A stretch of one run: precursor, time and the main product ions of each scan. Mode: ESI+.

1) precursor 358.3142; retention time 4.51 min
strong (>30%): 356.352
medium (5-30%): 85.029 107.084 144.103 186.236 197.189 216.193 299.224 337.209
weak (<5%): 93.060 96.058 109.102 135.001 184.211 191.142 217.202 253.191 295.170

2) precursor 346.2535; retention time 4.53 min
strong (>30%): 123.043
medium (5-30%): 107.047 121.101 124.046 131.049 135.045 149.061 163.076
weak (<5%): 95.049 109.101 133.062 145.063 161.062 171.079 173.098 175.076 177.091 187.113 189.095 203.104 236.198 274.153

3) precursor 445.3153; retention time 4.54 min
strong (>30%): 409.276 427.284
medium (5-30%): 109.063 121.065 161.097 165.128 173.096 181.123 183.137 215.143 223.147 227.142 245.156 265.160 283.169 301.180 311.202 313.218 331.228 391.269 410.276 428.286

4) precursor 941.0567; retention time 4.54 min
strong (>30%): 187.107
medium (5-30%): 129.101 188.110 209.092 298.142 316.150 410.234 467.286 495.307 495.351 496.316
weak (<5%): 181.095 210.097 242.185 445.296 463.210 468.279 485.285 495.189 499.293 833.444 849.396

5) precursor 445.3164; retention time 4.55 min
strong (>30%): 227.145 409.274 427.284
medium (5-30%): 109.064 121.064 145.100 161.095 165.126 173.097 181.122 183.137 185.133 245.153 265.159 283.169 301.181 311.201 313.217 331.228 391.262 410.278 428.287

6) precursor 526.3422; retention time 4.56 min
strong (>30%): 145.101 309.258 355.261
medium (5-30%): 147.115 149.132 159.116 161.133 187.148 199.149 201.165 213.164 215.180 227.146 227.180 236.092 245.154 259.168 310.257 319.241 337.254 356.268 373.276

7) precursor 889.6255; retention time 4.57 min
strong (>30%): 445.296
medium (5-30%): 295.204 313.219 331.228 332.235 427.286 446.300 447.305
weak (<5%): 319.191 409.273 428.292

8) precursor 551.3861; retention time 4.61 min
strong (>30%): 136.111 180.102 259.180
medium (5-30%): 181.104 260.187 301.191 426.278
weak (<5%): 124.074 137.113

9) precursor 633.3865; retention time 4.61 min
strong (>30%): 130.088 144.099
medium (5-30%): 91.056 93.070 105.071 119.086 121.106 148.097 155.071 161.134 183.069 189.090 215.181 225.130 235.099 242.142 245.102 289.156 291.158 456.320 457.314 591.303

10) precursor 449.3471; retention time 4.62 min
strong (>30%): 132.010 159.116 189.164 287.201 413.307
medium (5-30%): 131.085 133.101 135.116 145.102 157.102 163.110 185.134 187.147 197.130 199.150 211.148 241.192 251.181 269.190 317.248 388.233 414.308

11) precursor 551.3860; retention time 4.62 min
strong (>30%): 136.111 180.102 259.180
medium (5-30%): 137.115 181.103 260.182 301.191 426.276
weak (<5%): 124.075 126.092 300.183 427.277

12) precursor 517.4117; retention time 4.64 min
strong (>30%): 264.269 487.376 515.371
medium (5-30%): 126.057 136.090 141.062 165.090 184.074 197.073 202.017 252.267 265.276 431.217 449.261 467.277 473.295 488.380 497.324 499.332 500.335 514.304 514.364

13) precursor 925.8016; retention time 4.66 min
strong (>30%): 187.106
medium (5-30%): 84.080 129.101 171.113 181.093 188.110 209.093 298.142 313.217 316.150 379.202 457.252 484.222 485.227 495.311 499.293 500.289 583.292 612.379 835.377 921.996 923.005

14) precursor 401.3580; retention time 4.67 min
strong (>30%): 115.086 116.070
medium (5-30%): 107.085 115.962 116.967 117.961 121.098 131.974 133.100 133.969 141.068 147.115 158.084 173.132 213.167 339.223 339.274 366.297 373.961 381.325 383.326 399.323

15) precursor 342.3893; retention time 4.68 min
strong (>30%): 184.206 186.221 202.216
medium (5-30%): 107.086 187.222 200.200 203.218

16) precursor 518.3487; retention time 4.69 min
strong (>30%): 184.074
medium (5-30%): 104.105
weak (<5%): 185.078 449.258 500.308 515.364 516.360

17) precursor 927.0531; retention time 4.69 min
strong (>30%): 187.107 371.137 484.224 583.291
medium (5-30%): 171.113 183.147 203.140 209.092 211.148 260.160 274.087 343.143 372.131 456.229 457.234 499.288 511.319 584.303 600.329 652.306 683.405 723.331

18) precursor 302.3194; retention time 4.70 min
strong (>30%): 88.073 95.083 102.086 106.081 145.106 284.298
medium (5-30%): 185.113 282.234

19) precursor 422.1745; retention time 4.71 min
strong (>30%): 270.141
medium (5-30%): 242.108 256.124 271.144 284.156 342.162 344.177
weak (<5%): 201.082 257.130 282.141 285.159 328.144 343.166

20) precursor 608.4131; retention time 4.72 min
strong (>30%): 199.122 273.142 286.152 335.126
medium (5-30%): 100.085 157.105 171.124 172.130 182.087 217.134 242.163 274.143 287.153 301.158 319.095 336.125
weak (<5%): 97.075 275.154 305.134 480.130 589.372 606.432

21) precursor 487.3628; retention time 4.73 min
strong (>30%): 95.081 107.045 138.065 143.029 145.104 152.071 157.099 159.120 161.132 173.131 180.100 191.148 196.059 201.162 299.257 300.259 337.272 397.221 428.245 433.297 453.336 485.319

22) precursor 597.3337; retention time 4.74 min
strong (>30%): 337.275
medium (5-30%): 98.982 149.132 155.010 261.040 263.237 338.278 339.279 595.363
weak (<5%): 107.083 121.099 130.070 165.092 173.020 195.141 195.174 246.224 263.209 303.155 425.306 435.248 470.253

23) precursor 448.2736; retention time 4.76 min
strong (>30%): 132.011
medium (5-30%): 86.005 91.054 93.068 105.070 116.070 117.070 119.086 129.069 131.016 131.085 133.101 145.101 146.027 157.102 159.117 192.034 342.226 388.229 389.236 402.244 403.250

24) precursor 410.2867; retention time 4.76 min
strong (>30%): 238.253 256.267
medium (5-30%): 135.080 239.256 336.228
weak (<5%): 98.101 105.070 121.099 137.057 143.086 145.102 155.010 161.131 193.084 199.121 240.254 257.271 339.218 410.281

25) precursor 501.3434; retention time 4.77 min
strong (>30%): 501.350
medium (5-30%): 107.050 238.109 337.277 351.247 499.364
weak (<5%): 95.090 141.095 175.085 175.150 258.121 481.297 483.317 498.323

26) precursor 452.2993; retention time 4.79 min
strong (>30%): 311.259 357.278
medium (5-30%): 121.102 135.115 147.115 149.132 161.131 163.077 163.146 175.148 177.088 215.179 247.172 255.210 280.265 312.264 358.281 431.247 436.186 437.184 449.257 450.255

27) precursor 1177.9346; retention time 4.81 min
strong (>30%): 357.279
medium (5-30%): 339.269 358.283 375.290 785.590 786.593
weak (<5%): 376.293

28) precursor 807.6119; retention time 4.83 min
strong (>30%): 415.283
medium (5-30%): 413.267 414.271 416.286 433.294
weak (<5%): 357.279 417.287 434.296

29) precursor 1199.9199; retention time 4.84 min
strong (>30%): 415.282
medium (5-30%): 413.265 416.286 433.292 807.572
weak (<5%): 414.268 417.288 808.576

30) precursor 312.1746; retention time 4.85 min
strong (>30%): 141.069 169.065 197.060 227.071
medium (5-30%): 103.054 131.048 138.092 142.073 170.068 199.075 228.073
weak (<5%): 112.075 115.054 161.060 198.063 200.078

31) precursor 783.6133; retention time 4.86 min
strong (>30%): 337.253 355.263 357.278 373.272
medium (5-30%): 338.256 356.266 358.283 374.277
weak (<5%): 319.245 339.267

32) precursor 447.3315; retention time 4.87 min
strong (>30%): 133.101 145.100 173.131 187.149 297.223 315.231 411.290 429.300
medium (5-30%): 109.099 147.116 157.102 159.117 171.117 175.149 185.132 199.148 255.211 279.211 316.237 333.241 412.293 430.302

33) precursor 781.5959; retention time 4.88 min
strong (>30%): 337.254 355.264 373.274
medium (5-30%): 334.143 338.257 356.265 357.277 374.279 393.263 395.277
weak (<5%): 159.116 221.154 285.218 299.260 319.241 339.264 358.274 375.286 467.277 469.298 473.321

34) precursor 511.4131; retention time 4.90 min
strong (>30%): 137.106 475.366
medium (5-30%): 138.109 147.114 162.113 173.130 175.149 177.126 201.165 211.148 213.165 229.157 236.092 257.190 321.259 339.268 340.274 457.358 476.364 493.376 494.375
weak (<5%): 187.146

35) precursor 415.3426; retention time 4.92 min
strong (>30%): 119.084 145.102 213.166 215.180 255.209 397.310 398.318
medium (5-30%): 93.067 109.100 131.084 133.100 147.115 159.119 171.117 173.134 187.147 199.149 201.168 227.180 239.180 254.200 289.217

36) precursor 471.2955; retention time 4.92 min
strong (>30%): 299.259
medium (5-30%): 98.982 109.103 119.085 155.010 173.019 196.056 243.237 300.263 397.307
weak (<5%): 107.086 121.099 189.163 213.167 299.200

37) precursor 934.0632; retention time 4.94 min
strong (>30%): 187.108 371.139 484.223 597.306
medium (5-30%): 129.101 143.116 171.113 183.148 203.140 209.092 260.164 274.086 313.225 343.144 359.228 372.140 456.227 485.225 598.313 684.343 737.363 826.415

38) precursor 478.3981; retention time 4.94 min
strong (>30%): 104.106 132.101 165.091
medium (5-30%): 95.083 105.111 107.083 149.096 189.129 205.123 476.337
weak (<5%): 119.082 121.103 133.102 166.096 191.110 199.154 201.147 203.142 207.098 269.184 397.272 449.260

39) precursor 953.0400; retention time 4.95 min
strong (>30%): 334.141 371.136
medium (5-30%): 155.070 187.105 274.090 335.143 343.148 372.139 440.217 440.265 456.227 467.198 484.214 485.229 597.311 639.306 644.003 780.387 944.990
weak (<5%): 191.090 352.158 598.310

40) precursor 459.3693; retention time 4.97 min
strong (>30%): 177.164 187.147 189.163 299.258 419.219
medium (5-30%): 109.101 121.102 133.099 147.115 159.117 161.133 173.134 175.145 190.965 195.005 201.166 203.178 205.160 219.177 395.334 401.206 435.181

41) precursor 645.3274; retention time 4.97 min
strong (>30%): 334.141
medium (5-30%): 95.050 107.085 141.095 162.115 179.145 187.108 331.186 335.149 335.213 337.102 337.231 338.245 343.176 435.188 624.355 627.414 642.365 643.370

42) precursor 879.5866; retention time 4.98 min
strong (>30%): 299.258 440.276
medium (5-30%): 216.064 268.264 300.263 379.223 422.266 423.270 441.280

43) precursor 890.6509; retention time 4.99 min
strong (>30%): 299.258 440.278
medium (5-30%): 268.262 300.261 379.226 422.267 423.269 441.280
weak (<5%): 216.064 462.255

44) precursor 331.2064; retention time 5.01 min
strong (>30%): 215.107 267.173 285.184
medium (5-30%): 165.091 169.100 173.060 183.080 187.074 191.106 197.096 200.079 203.107 205.122 211.112 216.111 217.121 225.127 229.123 242.130 243.138 268.177 286.189

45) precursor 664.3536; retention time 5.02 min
strong (>30%): 285.185 331.192 334.142
medium (5-30%): 215.107 243.139 245.153 267.173 286.189 289.147 303.197 332.193 333.202 335.142 335.217 335.258 337.111 337.236 353.172
weak (<5%): 217.120 225.130 285.133 333.235

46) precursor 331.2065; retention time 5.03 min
strong (>30%): 215.107 267.175 285.185
medium (5-30%): 149.060 165.092 169.101 173.060 183.081 187.076 191.107 197.097 200.084 203.107 205.122 211.111 216.110 217.122 225.128 229.122 242.132 243.138 286.188

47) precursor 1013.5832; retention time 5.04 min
strong (>30%): 353.173
medium (5-30%): 354.176 371.182

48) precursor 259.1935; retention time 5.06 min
strong (>30%): 215.117 229.133 230.141
medium (5-30%): 122.093 134.096 185.120 186.080 187.123 188.105 198.090 200.098 201.101 202.122 212.104 214.112 216.123 227.127 228.131 231.148 242.153 243.151 244.155

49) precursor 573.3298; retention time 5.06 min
strong (>30%): 313.274
medium (5-30%): 155.011 314.277
weak (<5%): 98.983 173.023 239.237 315.283

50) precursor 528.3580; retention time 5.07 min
strong (>30%): 236.092 339.268 492.311 493.312
medium (5-30%): 147.116 149.132 159.116 161.132 177.126 187.147 201.163 203.145 211.147 215.179 218.082 225.165 229.158 295.241 297.256 321.258 340.273 382.200

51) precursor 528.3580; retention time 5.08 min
strong (>30%): 236.092 339.269 492.311 493.315
medium (5-30%): 135.116 147.116 149.131 154.050 159.117 161.133 175.147 177.128 187.148 201.165 203.143 211.149 215.180 218.083 229.159 321.259 340.272 382.202

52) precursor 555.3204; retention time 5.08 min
strong (>30%): 155.010
medium (5-30%): 98.983 137.132 161.132 239.239 313.273 453.188 492.302 537.282 546.227 552.316
weak (<5%): 135.114 154.983 169.098 201.166 203.178 219.109 272.121 348.149 370.071 510.218 552.363

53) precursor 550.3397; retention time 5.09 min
strong (>30%): 532.304 533.309
medium (5-30%): 300.184 339.273 492.310 493.325 514.300 534.308 548.265 548.302
weak (<5%): 109.101 137.137 159.120 165.094 175.148 257.164 321.260 382.200 435.182 506.335 530.269 548.366

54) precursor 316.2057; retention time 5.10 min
strong (>30%): 135.044
medium (5-30%): 112.074 136.047 168.139 187.075 194.152 213.090
weak (<5%): 154.124 183.080

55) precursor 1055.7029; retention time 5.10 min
strong (>30%): 492.312 493.317 510.323
medium (5-30%): 155.073 339.271 494.315 511.323 528.330
weak (<5%): 337.254 493.269 529.329 572.301

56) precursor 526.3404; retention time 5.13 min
strong (>30%): 136.040 201.166 215.182 229.159 236.091 337.255 339.269 492.315 493.319
medium (5-30%): 133.103 154.048 159.115 177.129 187.150 211.147 213.164 225.164 243.176 243.209 321.253 322.191 338.254

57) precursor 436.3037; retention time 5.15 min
strong (>30%): 264.269 282.279
medium (5-30%): 95.086 107.087 110.096 119.086 147.117 155.011 163.154 265.270 283.281 362.247
weak (<5%): 109.099 135.118 161.133 173.024 177.094 189.166 201.164 255.206 363.250 418.279

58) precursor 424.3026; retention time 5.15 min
strong (>30%): 252.269
medium (5-30%): 95.088 108.044 130.086 159.118 165.089 215.183 253.272 266.283 270.281 271.284 322.313 406.270
weak (<5%): 117.071 119.084 142.022 149.127 151.073 171.115 176.067 199.153 350.242

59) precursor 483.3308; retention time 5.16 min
strong (>30%): 165.093 333.239
medium (5-30%): 120.082 121.100 145.105 149.097 166.094 179.141 191.106 205.122 211.149 225.158 247.083 259.168 271.089 281.062 304.188 309.260 334.242 337.267 461.217 481.300

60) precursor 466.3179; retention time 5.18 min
strong (>30%): 151.076 325.275
medium (5-30%): 121.099 149.132 152.081 155.011 191.106 205.121 294.281 326.274
weak (<5%): 95.082 107.085 109.102 133.098 135.115 151.146 163.147 177.087 177.164 192.110 203.180 206.129

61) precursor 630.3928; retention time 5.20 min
strong (>30%): 155.010 162.077
medium (5-30%): 98.984 123.043 136.117 144.067 163.084 173.026 181.087 181.109 197.136 229.049 230.054 302.107 339.297 341.214 347.225 347.299 438.191 469.305 553.324

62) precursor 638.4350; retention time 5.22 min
strong (>30%): 134.060 152.069
medium (5-30%): 116.049 135.062 153.070 175.148 205.158 231.136 427.291
weak (<5%): 109.102 126.090 134.031 145.100 147.114 149.097 187.152 232.137 353.170 451.317 469.321 602.020 636.471

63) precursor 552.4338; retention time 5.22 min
strong (>30%): 165.092 516.388 517.392
medium (5-30%): 95.084 123.115 151.077 166.097 167.068 175.076 203.108 442.371 457.316 534.397 535.398
weak (<5%): 199.039 205.121 209.064 245.162 428.358 443.383 475.315 518.389

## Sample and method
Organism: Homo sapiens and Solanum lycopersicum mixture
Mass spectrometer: maXis
Extract: 70/30 methanol/water, SPE Oasis HLB
Serum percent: 0
Material: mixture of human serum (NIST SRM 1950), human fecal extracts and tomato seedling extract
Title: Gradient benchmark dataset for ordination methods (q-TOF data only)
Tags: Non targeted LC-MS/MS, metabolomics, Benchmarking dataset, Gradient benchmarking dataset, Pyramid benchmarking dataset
